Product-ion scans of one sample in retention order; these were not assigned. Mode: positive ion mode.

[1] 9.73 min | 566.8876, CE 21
283.2824	100
299.3062	87
310.3100	86
328.3408	83
311.3137	82
282.2796	79
310.3297	63
300.3092	58
309.3257	56
327.3359	52

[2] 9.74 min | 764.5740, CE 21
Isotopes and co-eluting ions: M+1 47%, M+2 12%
102.1277	100
764.5742	37

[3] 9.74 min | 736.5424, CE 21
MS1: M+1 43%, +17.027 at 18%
736.5424	100
607.3906	18
663.4511	14
551.3282	11
495.2653	4
221.0079	3
120.0547	3
556.1859	3
539.3745	3
119.9598	2

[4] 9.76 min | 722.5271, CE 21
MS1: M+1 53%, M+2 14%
722.5266	100
663.4540	32
607.3905	31
551.3283	21
495.2640	12
660.6638	6
264.2687	5
154.9160	2
263.0543	2
128.0009	2

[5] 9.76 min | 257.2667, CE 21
257.2669	100
196.0054	1
195.0125	1
202.0901	1
159.8982	1
175.8662	1
118.8949	1

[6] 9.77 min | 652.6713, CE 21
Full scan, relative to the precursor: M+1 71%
88.1120	100
652.6720	35
107.9670	9
565.5688	8
593.5954	7
92.0357	6
460.5231	6
306.7311	6
627.2612	6
327.3351	6

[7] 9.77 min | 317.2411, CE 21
102.1278	100
169.0809	14
198.9052	13
62.0543	13

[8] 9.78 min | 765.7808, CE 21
102.1276	100
103.1310	14

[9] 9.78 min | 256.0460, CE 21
256.0459	100
194.0092	64
102.0913	8
125.1072	7

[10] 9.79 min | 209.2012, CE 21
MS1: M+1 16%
209.2010	100
149.0233	5
167.0338	1
135.0801	1

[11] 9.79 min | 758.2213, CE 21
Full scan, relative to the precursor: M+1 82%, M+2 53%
758.2220	100
299.0620	30
184.0734	29
359.0287	15
281.0505	13
429.0885	13
355.0700	13
415.0371	13
503.1071	9
341.0187	8

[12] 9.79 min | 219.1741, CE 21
219.1743	100
125.0647	2
132.8604	2
212.7816	2
63.0835	2
55.9628	2

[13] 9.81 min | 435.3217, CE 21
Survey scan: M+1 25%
435.3248	100
351.8912	27
195.1823	25
86.9029	23
72.0967	23
158.9324	22
207.1075	22
214.8368	20

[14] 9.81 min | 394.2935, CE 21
394.2971	100
150.0267	89
71.0857	76
151.0284	65
217.9291	64
125.8299	57
131.8565	53

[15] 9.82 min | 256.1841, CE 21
256.1841	100
194.0093	6
88.0756	1

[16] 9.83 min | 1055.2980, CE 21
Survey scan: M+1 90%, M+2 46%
355.0700	100
299.0616	59
221.0844	50
359.0277	32
225.0426	31
356.0706	30
357.0692	27
149.0448	26
239.0952	25
281.0514	25

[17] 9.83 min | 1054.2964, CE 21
1054.2966	100
355.0699	40
299.0616	17
221.0842	16
429.0884	13
281.0505	10
359.0287	10
149.0447	9
239.0949	8
225.0432	8

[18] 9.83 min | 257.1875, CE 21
257.1875	100
195.0133	3
194.0084	2
59.9616	1
141.9184	1
194.9465	1
75.0966	1
151.1083	1
63.0606	1
53.0311	1

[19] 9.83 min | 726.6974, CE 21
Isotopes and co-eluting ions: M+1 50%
102.1277	100
423.9361	8

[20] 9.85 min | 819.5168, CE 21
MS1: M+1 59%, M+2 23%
156.1749	100
184.0730	89
634.5845	77
496.3153	62
540.3525	60
164.1416	59
420.7078	58
203.0405	57

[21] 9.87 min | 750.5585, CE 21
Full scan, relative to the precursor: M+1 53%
88.1120	100
750.5584	56

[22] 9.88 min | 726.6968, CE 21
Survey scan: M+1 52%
102.1278	100
685.6334	39
535.0051	31
301.0618	31
331.2152	27
337.4036	26
199.1627	26

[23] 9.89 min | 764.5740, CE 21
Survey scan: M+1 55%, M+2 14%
102.1276	100
764.5737	34

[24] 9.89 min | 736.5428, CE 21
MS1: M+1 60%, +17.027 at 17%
736.5427	100
607.3931	16
663.4534	16
203.0850	15
551.3270	11
495.2658	3
324.1717	2

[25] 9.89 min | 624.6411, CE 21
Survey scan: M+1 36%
88.1120	100
624.6343	68
565.5660	31
239.0953	16
299.3059	12
513.2542	12
221.0843	12
389.0808	8
295.1042	7
80.9480	7

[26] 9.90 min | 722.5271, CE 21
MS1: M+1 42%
722.5270	100
663.4528	36
607.3914	27
551.3272	21
495.2657	9
234.1089	2
488.6524	2
504.3279	2
117.1386	2
170.9615	2

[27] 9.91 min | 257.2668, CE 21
257.2669	100
203.0850	6
195.0126	3
72.9101	1
236.8417	1
180.8010	1
133.9925	1
131.8293	1
181.1947	1
108.9510	1

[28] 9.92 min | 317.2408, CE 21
102.1277	100
100.8545	9
194.8378	9
192.2379	9
50.9686	8

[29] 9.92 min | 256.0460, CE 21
256.0460	100
194.0092	64
125.1072	7

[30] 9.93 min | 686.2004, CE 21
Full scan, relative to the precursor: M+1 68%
686.2007	100
429.0899	16
431.0875	16
73.0470	11
359.0292	8
355.0703	8
430.0894	7
594.7921	7
81.0481	6
88.0388	6

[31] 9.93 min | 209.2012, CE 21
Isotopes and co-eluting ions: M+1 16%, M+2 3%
209.2010	100
149.0232	5
167.0339	1

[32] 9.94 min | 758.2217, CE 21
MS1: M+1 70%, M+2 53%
758.2215	100
184.0734	31
299.0617	28
281.0509	18
429.0887	15
415.0359	14
355.0695	12
359.0273	11
503.1074	9
341.0192	7

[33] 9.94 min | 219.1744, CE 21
219.1743	100
212.1702	2
90.0186	2
214.9827	2
51.9892	2

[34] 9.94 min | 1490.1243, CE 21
640.4745	100
1268.9342	84
682.3724	84
549.3313	75
1108.1989	75
242.8534	66

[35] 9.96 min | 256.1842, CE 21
256.1841	100
194.0093	6

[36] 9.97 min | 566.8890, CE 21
283.2829	100
299.3051	98
327.3375	98
300.3091	93
282.2792	92
310.3099	91
311.3139	91
281.2957	82
328.3401	81
158.9637	73

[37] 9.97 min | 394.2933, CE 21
149.0230	100
209.1172	93
394.2965	78
314.7032	54
182.8339	50
374.1667	48
51.9669	48

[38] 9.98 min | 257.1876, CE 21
257.1875	100
195.0126	4
67.9141	1
73.9697	1
52.0089	1
75.8874	1

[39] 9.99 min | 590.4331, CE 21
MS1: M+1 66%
102.1276	100
590.4301	23
565.9960	18
305.2427	17
78.1079	17
243.1313	17
72.0626	17
124.1334	14

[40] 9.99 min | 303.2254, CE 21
102.1277	100
64.9775	11
65.9994	8
285.9543	8
74.9031	8
120.0119	8

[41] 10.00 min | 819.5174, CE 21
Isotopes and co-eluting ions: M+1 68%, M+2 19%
156.1747	100
638.8301	93
308.6510	84
109.6454	75
367.7285	73
162.2590	72
104.2689	63

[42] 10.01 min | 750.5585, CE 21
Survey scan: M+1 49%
88.1120	100
750.5586	52

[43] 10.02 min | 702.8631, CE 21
184.0732	100
158.9641	78
430.9137	49
120.1124	32
455.3913	29
299.1006	28
88.0839	27

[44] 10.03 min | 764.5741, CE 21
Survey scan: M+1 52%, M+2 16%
102.1277	100
764.5740	40

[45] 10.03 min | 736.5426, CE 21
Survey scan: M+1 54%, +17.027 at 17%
736.5425	100
663.4545	18
607.3925	14
551.3259	11
495.2645	4
413.2673	3
275.1513	3
109.9659	2
455.3872	2
132.9047	2

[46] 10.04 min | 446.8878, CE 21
149.0235	100
174.9378	47
85.1013	40
315.1646	38
214.0858	37
176.9731	36
167.0340	36
227.2338	32
60.9619	31
200.2561	30

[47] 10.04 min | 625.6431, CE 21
88.1121	100
625.6376	62
513.2569	42
153.0033	28
158.9645	22
110.8901	19
304.9059	19
245.0447	19
283.3027	18
117.9350	18

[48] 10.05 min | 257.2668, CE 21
257.2669	100
195.0130	2
196.0059	1
194.0089	1
63.0399	1
93.0652	1
236.8886	1
174.0602	1

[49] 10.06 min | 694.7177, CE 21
102.1276	100
694.7131	34
108.9281	15
617.3802	15
234.7298	15
153.8538	14
542.4307	13
421.8999	13

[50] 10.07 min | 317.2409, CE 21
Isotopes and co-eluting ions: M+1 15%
102.1277	100
92.9299	13
262.1443	11
274.1349	11

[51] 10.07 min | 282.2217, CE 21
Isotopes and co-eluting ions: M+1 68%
282.2218	100
94.8672	4
276.0531	4
70.8977	4
64.9410	4

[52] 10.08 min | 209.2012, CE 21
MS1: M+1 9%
209.2010	100
149.0232	5
167.0340	1

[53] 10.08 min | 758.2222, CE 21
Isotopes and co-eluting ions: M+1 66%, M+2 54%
758.2217	100
299.0617	28
184.0732	25
359.0284	16
281.0504	14
355.0702	13
415.0363	12
503.1080	12
429.0874	11
221.0845	9

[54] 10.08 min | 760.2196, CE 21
184.0733	100
760.2209	49
299.0616	8
431.0883	5
359.0293	5
281.0504	4
301.0604	4
283.0481	4
355.0693	4
417.0341	3

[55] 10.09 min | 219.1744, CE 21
219.1743	100
122.1273	2
67.0895	2

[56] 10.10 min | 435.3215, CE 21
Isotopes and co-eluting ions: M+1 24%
435.3254	100
202.0899	47
220.9803	29
267.9133	29
252.7258	28
354.3468	27
163.1661	27
291.7143	26

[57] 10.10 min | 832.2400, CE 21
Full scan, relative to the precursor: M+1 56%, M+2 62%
184.0732	100
355.0690	52
356.0701	38
299.0615	19
158.9636	18
170.1897	18
221.0847	18
560.8713	16
225.0441	13
102.1280	12

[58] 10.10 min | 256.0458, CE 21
256.0459	100
194.0092	58
125.1074	7

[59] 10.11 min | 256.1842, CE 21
256.1841	100
194.0093	6
88.0757	1
125.1072	1

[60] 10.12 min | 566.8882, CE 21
300.3103	100
311.3134	68
283.2824	65
327.3374	62
430.9105	44
282.2794	43
310.3106	39
328.3397	38
310.3305	36
158.9637	36

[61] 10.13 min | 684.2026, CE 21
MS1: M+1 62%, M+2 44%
684.2031	100
429.0886	40
359.0280	29
355.0695	27
221.0850	9
73.0468	9
341.0191	8
239.0951	8
299.0604	7
225.0430	5

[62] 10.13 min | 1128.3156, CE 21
1128.3158	100
355.0700	33
429.0887	18
221.0844	15
299.0617	14
359.0284	11
281.0513	10
239.0948	10
341.0177	9
225.0428	8

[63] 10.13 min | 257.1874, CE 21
257.1874	100
195.0123	3
196.0052	3
194.0080	2
247.2085	1
80.9588	1
211.7514	1

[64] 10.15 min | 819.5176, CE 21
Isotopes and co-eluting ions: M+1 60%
156.1747	100
634.5850	62
499.7626	48
149.8632	44
327.2609	43
392.2459	39

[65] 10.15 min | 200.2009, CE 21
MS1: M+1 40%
200.2009	100
140.1433	33

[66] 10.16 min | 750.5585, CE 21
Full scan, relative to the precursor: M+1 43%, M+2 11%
88.1120	100
750.5584	58

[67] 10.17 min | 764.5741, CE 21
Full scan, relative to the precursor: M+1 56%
102.1277	100
764.5742	37

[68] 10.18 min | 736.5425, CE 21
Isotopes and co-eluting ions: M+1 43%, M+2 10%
736.5424	100
663.4534	17
607.3889	12
551.3287	8
495.2687	3
513.8297	3
576.3954	3
199.7606	2
601.7314	2
147.9280	2

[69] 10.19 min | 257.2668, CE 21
257.2668	100
195.0126	3
196.0053	2
128.0830	1

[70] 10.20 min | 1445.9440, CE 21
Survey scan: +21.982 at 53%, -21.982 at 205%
1445.9423	100
871.4468	21
853.4339	11
575.5042	11
278.9407	9
296.9502	3
198.9733	2
717.4395	2
899.4776	2
843.4159	2

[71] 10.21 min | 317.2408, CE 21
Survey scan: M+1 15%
102.1276	100
54.9869	11

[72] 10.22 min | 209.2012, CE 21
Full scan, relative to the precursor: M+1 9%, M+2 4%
209.2010	100
149.0233	5
167.0337	1

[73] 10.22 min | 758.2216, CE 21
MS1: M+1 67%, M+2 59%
758.2215	100
299.0617	39
184.0734	34
281.0514	17
359.0287	15
415.0352	15
503.1060	15
355.0691	15
429.0884	14
341.0180	11

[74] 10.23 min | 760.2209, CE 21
184.0732	100
760.2213	56
299.0613	9
281.0512	6
431.0873	5
355.0706	4
301.0586	4
417.0349	4
149.0450	4
429.0877	4

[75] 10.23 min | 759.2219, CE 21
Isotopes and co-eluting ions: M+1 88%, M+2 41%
759.2213	100
184.0732	48
299.0609	17
300.0623	13
281.0516	8
416.0372	8
429.0874	8
359.0288	8
221.0846	7
341.0172	6

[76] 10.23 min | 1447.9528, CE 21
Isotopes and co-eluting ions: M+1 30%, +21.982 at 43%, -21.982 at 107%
274.9690	100
873.4534	47
576.5067	45
1447.9546	42
849.4719	35
874.4598	35
687.3740	33
823.8075	29
157.9497	28
605.0516	27

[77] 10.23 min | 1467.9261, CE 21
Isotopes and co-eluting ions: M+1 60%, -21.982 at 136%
1467.9237	100
875.4163	21
1213.6982	3
876.4183	2
847.3878	2
1191.7120	2
903.4495	2
621.1935	2
599.2105	1
853.4315	1

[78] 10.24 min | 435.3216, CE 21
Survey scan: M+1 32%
435.3269	100
251.7971	28
331.3639	28
242.7852	27
303.0733	25
80.9445	25

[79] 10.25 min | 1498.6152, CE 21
274.9684	100
203.0707	74
331.2816	72
1125.5182	72
240.1506	70
822.6679	69
305.8257	69
266.8549	68
637.2911	65
239.3032	63

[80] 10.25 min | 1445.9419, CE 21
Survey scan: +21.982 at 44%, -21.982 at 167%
576.5044	100
274.9688	93
872.4468	81
278.9415	79
871.4459	73
575.5027	72
854.4376	71
873.4597	60
281.7328	38
826.4088	36

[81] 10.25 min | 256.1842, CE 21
256.1840	100
194.0092	5
88.0757	1

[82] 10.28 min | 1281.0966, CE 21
316.9841	100
133.4097	85
708.7841	81
446.0403	71
157.6185	69
166.5646	64

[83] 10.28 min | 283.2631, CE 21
283.2631	100
89.0598	8
133.0862	8
56.9615	6
66.9571	5

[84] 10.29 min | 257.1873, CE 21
257.1876	100
195.0123	5
196.0055	2
216.0029	2
90.0308	1
188.7827	1
57.0031	1

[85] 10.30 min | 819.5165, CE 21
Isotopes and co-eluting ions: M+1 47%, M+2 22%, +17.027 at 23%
156.1750	100
487.9743	47
440.5086	46
370.2646	41
749.4714	39
293.0510	39
388.4190	39
392.0647	38
213.1832	37
688.1804	36

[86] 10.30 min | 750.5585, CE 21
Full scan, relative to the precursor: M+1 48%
88.1120	100
750.5582	58

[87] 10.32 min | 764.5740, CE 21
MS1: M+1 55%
102.1277	100
764.5740	39

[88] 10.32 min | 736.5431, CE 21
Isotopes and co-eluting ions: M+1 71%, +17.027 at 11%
736.5421	100
663.4515	12
607.3890	11
551.3265	8
495.2650	4
413.2690	3
514.9810	3
640.3705	2
120.0153	2
314.1213	2

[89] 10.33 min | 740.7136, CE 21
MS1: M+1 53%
77.9338	100
268.0544	91
186.2151	84
316.7683	78
288.1585	76

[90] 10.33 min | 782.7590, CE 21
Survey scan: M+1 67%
102.1276	100
184.0737	23
146.9818	17
723.4984	17
599.5042	15
684.9120	14
223.2183	14
646.9590	12
639.9474	12
624.9850	12

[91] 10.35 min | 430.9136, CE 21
158.9640	100
430.9150	20
60.0808	12
64.9775	11
98.9843	6
223.0160	4
294.9778	4
57.9345	4
326.8066	3
271.9012	3

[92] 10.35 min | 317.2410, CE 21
102.1276	100
299.1614	14

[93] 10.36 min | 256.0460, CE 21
256.0461	100
194.0092	48
125.1072	9
88.0757	7

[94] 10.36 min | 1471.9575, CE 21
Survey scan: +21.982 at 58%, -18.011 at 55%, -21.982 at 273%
1471.9570	100
897.4606	12
278.9403	11
601.5179	8
879.4483	7
871.4442	7
575.5013	6
853.4342	4
1351.4075	4
296.9515	4

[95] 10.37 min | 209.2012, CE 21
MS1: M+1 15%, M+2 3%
209.2011	100
149.0233	5
167.0338	1

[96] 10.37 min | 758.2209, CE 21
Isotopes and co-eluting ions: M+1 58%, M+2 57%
758.2214	100
184.0732	23
299.0613	22
281.0506	17
415.0371	15
359.0287	14
355.0704	14
503.1085	11
429.0893	11
221.0843	9

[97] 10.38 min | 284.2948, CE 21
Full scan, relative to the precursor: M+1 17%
284.2945	100
284.0558	1

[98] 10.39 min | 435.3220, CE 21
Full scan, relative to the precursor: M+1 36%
435.3240	100
162.0190	23
109.8724	21
347.8850	21
98.9842	21

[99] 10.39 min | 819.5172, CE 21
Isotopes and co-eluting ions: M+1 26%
413.2644	100
601.1476	77
176.9172	62
139.0127	62
283.2726	61
369.0278	61
370.2474	58
307.2671	57
235.8992	57

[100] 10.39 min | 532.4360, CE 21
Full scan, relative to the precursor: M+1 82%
142.1226	100
181.0972	27
156.1282	24
483.4696	24
461.0465	23
86.9028	23
465.4797	22
135.0658	21
101.8912	21
243.9874	20

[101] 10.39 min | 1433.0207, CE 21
589.5185	100
576.5067	98
1416.9885	73
575.5007	53
452.6803	45
665.4605	43
603.5376	43
1423.4637	40
787.6367	38
180.1806	37

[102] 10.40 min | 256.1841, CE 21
256.1841	100
194.0093	5
88.0757	1
125.1071	1

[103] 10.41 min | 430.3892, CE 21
158.9640	100
64.9775	11
60.0808	9
430.3894	9
98.9841	5
360.0289	5
52.0115	4
88.0369	4
155.0357	4
168.9254	4

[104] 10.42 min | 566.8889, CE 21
283.2824	100
311.3144	93
328.3401	85
158.9642	81
300.3096	70
299.3054	69
309.3269	62
310.3302	43
282.2790	42
310.3100	41

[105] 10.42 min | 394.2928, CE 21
209.1172	100
150.0269	71
349.3828	60
311.0863	59
151.0282	58
305.8560	56
164.0432	48

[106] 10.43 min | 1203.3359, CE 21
355.0701	100
221.0844	77
299.0621	59
359.0286	51
149.0450	47
225.0430	44
429.0887	44
239.0950	39
281.0513	39
356.0708	37

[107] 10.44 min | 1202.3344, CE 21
1202.3337	100
355.0702	29
299.0615	18
429.0886	16
221.0844	15
359.0281	12
225.0431	11
281.0506	11
239.0947	10
149.0447	8

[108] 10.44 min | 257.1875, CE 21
257.1876	100
195.0125	4
196.0046	1
54.9199	1

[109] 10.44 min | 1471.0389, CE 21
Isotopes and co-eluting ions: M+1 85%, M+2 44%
627.5356	100
601.5201	91
575.5024	77
1454.0228	60
599.5007	25
603.5352	19
628.5357	15
613.6543	14
565.2988	13
557.7894	13

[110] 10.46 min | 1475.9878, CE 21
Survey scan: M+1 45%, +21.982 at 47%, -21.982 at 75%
1475.9910	100
274.9692	25
601.5163	13
875.4774	12
575.5007	11
627.5343	9
849.4641	8
901.4980	7
877.4911	4
256.9593	4

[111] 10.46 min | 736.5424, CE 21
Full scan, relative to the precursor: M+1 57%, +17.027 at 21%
736.5422	100
607.3880	15
551.3272	12
663.4492	12
495.2679	6
438.2138	3
103.9862	3
434.4562	3
133.9435	3
212.1959	3

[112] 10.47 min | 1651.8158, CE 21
1478.5555	100
1096.1295	97
1008.5874	96
230.2449	92
314.3958	84
600.0412	82
455.5689	80
187.2392	79
497.3914	75
222.4133	73

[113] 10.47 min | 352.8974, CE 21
80.9479	100
54.7071	22
210.4700	21
148.3799	21
275.5647	21
235.2326	20
337.5145	20
93.4099	20
86.5275	18
77.2352	17

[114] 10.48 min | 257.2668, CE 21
257.2668	100
195.0127	2
196.0050	1
67.9958	1
80.0744	1
194.9918	1
152.0075	1

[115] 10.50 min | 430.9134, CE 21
158.9641	100
430.9149	20
64.9775	13
60.0809	11
98.9842	7
318.7786	4
201.0046	3
232.9879	3
330.9990	3

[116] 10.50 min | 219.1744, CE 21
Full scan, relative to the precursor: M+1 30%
219.1742	100
177.0912	4
54.8972	2

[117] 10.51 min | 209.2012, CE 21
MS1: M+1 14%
209.2010	100
149.0232	5
167.0337	1

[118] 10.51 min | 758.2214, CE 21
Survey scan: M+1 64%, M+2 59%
758.2217	100
299.0616	25
184.0729	17
415.0377	17
355.0694	15
429.0886	14
503.1071	12
359.0292	11
281.0513	11
149.0450	10

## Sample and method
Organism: Homo sapiens; human cytomegalovirus
Mass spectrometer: Thermo Orbitrap Exploris 240
Preparation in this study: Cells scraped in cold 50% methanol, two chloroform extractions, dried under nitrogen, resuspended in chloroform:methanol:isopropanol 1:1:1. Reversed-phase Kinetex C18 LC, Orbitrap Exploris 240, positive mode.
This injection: method: positive mode, reversed phase C18; time: 72 hours post infection; strain: primary human foreskin fibroblasts (HFF); treatment: HCMV infection with phosphonoacetic acid; material: cultured primary fibroblast cells; dose: 100 ug/mL
Project: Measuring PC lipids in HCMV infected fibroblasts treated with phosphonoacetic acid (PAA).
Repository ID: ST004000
